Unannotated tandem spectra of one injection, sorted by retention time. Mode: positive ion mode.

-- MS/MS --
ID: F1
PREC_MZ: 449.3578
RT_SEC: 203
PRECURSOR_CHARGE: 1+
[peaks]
89.059 (603)
100.073 (456)
114.959 (749)
210.025 (483)
214.100 (999)
282.129 (337)
317.193 (661)
394.278 (319)
395.371 (783)
408.460 (516)

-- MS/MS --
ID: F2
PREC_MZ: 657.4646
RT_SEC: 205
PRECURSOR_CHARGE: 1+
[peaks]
261.112 (83)
286.213 (89)
294.712 (68)
308.230 (104)
325.272 (70)
330.232 (76)
479.324 (70)
571.055 (104)
655.465 (66)
657.469 (999)

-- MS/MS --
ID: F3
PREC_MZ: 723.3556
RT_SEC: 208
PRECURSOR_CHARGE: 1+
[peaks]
115.112 (999)
173.150 (273)
279.218 (330)
298.743 (863)
311.216 (305)
387.266 (532)
500.530 (347)
696.564 (297)
718.499 (249)
723.366 (856)

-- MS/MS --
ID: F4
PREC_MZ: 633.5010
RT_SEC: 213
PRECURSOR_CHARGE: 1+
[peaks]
59.049 (93)
117.091 (63)
121.061 (61)
133.085 (55)
270.245 (55)
283.262 (72)
341.309 (74)
500.985 (62)
548.674 (59)
633.503 (999)

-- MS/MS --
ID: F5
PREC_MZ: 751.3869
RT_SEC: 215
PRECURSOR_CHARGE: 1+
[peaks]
59.049 (9)
65.006 (8)
67.014 (14)
87.040 (8)
170.095 (12)
313.195 (23)
414.259 (13)
551.375 (11)
748.195 (10)
751.389 (999)

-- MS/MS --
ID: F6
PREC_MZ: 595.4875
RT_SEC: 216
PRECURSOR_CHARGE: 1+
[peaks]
131.111 (9)
201.232 (9)
330.234 (30)
419.964 (7)
496.315 (36)
559.468 (13)
591.406 (10)
592.972 (15)
595.487 (999)

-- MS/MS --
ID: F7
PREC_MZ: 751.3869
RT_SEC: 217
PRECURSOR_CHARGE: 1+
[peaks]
81.035 (155)
433.284 (37)
671.124 (69)
682.923 (30)
711.770 (8)
746.799 (18)
751.389 (999)

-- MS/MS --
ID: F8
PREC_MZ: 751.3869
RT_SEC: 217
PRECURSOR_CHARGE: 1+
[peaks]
57.034 (76)
87.049 (120)
101.099 (165)
232.184 (112)
292.266 (89)
316.719 (195)
354.225 (190)
502.662 (208)
745.539 (84)
751.389 (999)

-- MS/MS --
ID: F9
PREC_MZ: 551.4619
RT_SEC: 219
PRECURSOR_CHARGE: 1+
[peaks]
81.072 (8)
177.992 (16)
194.152 (11)
205.101 (45)
268.192 (11)
327.206 (12)
462.943 (20)
551.465 (999)

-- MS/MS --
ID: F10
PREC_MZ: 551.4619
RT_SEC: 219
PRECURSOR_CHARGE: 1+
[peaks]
73.024 (301)
85.994 (172)
100.983 (49)
119.082 (210)
162.992 (99)
255.226 (157)
272.221 (108)
407.177 (73)
508.382 (73)
551.462 (999)

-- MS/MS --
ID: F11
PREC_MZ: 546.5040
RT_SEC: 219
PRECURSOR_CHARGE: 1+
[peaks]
59.047 (410)
90.059 (270)
207.081 (339)
283.258 (354)
284.273 (198)
297.276 (407)
323.147 (200)
389.323 (512)
529.481 (310)
546.509 (999)

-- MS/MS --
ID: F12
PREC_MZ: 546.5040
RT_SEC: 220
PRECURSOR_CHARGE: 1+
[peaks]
71.083 (152)
192.115 (160)
222.117 (154)
226.954 (106)
234.180 (126)
277.188 (193)
283.261 (999)
284.261 (452)
391.331 (111)
546.507 (315)

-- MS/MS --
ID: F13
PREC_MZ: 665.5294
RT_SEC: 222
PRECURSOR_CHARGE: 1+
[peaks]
660.789 (5)
665.530 (999)

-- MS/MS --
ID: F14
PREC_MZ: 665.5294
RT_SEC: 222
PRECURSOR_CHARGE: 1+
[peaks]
57.034 (8)
74.069 (10)
87.046 (5)
183.215 (8)
231.153 (6)
306.211 (11)
316.229 (6)
497.265 (10)
609.388 (10)
665.532 (999)

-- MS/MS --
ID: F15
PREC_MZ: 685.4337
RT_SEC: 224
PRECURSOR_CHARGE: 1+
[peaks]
217.157 (6)
685.439 (999)

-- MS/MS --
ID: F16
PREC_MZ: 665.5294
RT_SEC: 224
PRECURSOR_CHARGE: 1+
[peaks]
185.077 (81)
327.074 (82)
496.271 (165)
497.276 (109)
552.327 (160)
553.331 (200)
553.355 (115)
609.401 (396)
610.392 (82)
665.533 (999)

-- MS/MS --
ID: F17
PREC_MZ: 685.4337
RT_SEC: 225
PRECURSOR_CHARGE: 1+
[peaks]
685.437 (999)
685.776 (7)

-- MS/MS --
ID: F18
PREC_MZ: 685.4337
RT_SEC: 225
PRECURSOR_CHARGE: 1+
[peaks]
685.437 (999)
685.620 (6)

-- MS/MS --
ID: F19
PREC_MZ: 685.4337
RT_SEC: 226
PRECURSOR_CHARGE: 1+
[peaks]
685.438 (999)

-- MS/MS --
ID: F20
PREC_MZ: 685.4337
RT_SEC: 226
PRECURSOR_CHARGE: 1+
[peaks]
685.438 (999)
685.712 (7)
685.745 (6)

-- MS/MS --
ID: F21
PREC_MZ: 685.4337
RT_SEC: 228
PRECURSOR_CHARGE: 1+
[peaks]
685.285 (7)
685.438 (999)

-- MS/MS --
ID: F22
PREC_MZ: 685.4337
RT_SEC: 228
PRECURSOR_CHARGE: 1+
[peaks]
685.436 (999)

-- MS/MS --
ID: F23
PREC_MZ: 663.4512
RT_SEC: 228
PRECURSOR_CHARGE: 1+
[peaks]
57.071 (99)
327.079 (101)
383.142 (144)
439.203 (339)
440.206 (169)
495.265 (999)
496.267 (219)
497.271 (106)
551.327 (139)
552.332 (88)

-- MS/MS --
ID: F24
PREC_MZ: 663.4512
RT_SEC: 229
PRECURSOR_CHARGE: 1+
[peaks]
57.069 (197)
327.072 (132)
383.146 (74)
439.200 (360)
440.204 (106)
495.265 (999)
496.268 (225)
497.270 (55)
551.330 (143)
552.328 (67)

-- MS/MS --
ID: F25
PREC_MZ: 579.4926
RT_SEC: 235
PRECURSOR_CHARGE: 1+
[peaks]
59.050 (80)
170.178 (13)
188.068 (129)
389.244 (272)
441.752 (92)
533.132 (214)
561.423 (50)
579.494 (999)

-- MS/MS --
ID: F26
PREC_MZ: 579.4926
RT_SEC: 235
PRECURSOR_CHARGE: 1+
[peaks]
81.031 (202)
297.223 (86)
402.997 (132)
478.430 (112)
575.299 (37)
579.500 (999)

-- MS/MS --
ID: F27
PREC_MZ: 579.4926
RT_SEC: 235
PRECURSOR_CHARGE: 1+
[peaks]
78.967 (684)
102.092 (465)
174.125 (658)
258.219 (921)
296.324 (391)
299.348 (938)
300.314 (967)
333.190 (310)
341.360 (307)
368.228 (999)

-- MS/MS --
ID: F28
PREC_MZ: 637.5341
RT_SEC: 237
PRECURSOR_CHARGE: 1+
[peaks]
126.037 (15)
174.125 (14)
261.216 (41)
337.271 (10)
353.255 (22)
466.397 (7)
521.261 (5)
624.508 (7)
637.536 (999)

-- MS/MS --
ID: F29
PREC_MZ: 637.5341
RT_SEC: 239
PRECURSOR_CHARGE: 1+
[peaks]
175.126 (244)
362.927 (71)
368.878 (36)
505.351 (108)
520.322 (185)
619.204 (242)
637.536 (999)

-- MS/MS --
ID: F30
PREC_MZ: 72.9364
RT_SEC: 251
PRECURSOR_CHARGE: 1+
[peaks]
54.946 (999)
55.935 (750)
56.941 (798)
72.938 (300)

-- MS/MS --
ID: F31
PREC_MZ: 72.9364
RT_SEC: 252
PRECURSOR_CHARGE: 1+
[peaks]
55.932 (999)

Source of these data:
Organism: Antarctic bacteria
MS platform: Agilent QTOF
Preparation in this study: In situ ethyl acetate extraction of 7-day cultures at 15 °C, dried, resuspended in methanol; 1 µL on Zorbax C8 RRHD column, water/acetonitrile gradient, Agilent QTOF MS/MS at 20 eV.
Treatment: untreated control
Medium: M1
Study: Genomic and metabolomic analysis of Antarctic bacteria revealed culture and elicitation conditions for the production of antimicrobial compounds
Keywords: Metabolome, Antarctic, Bacteria
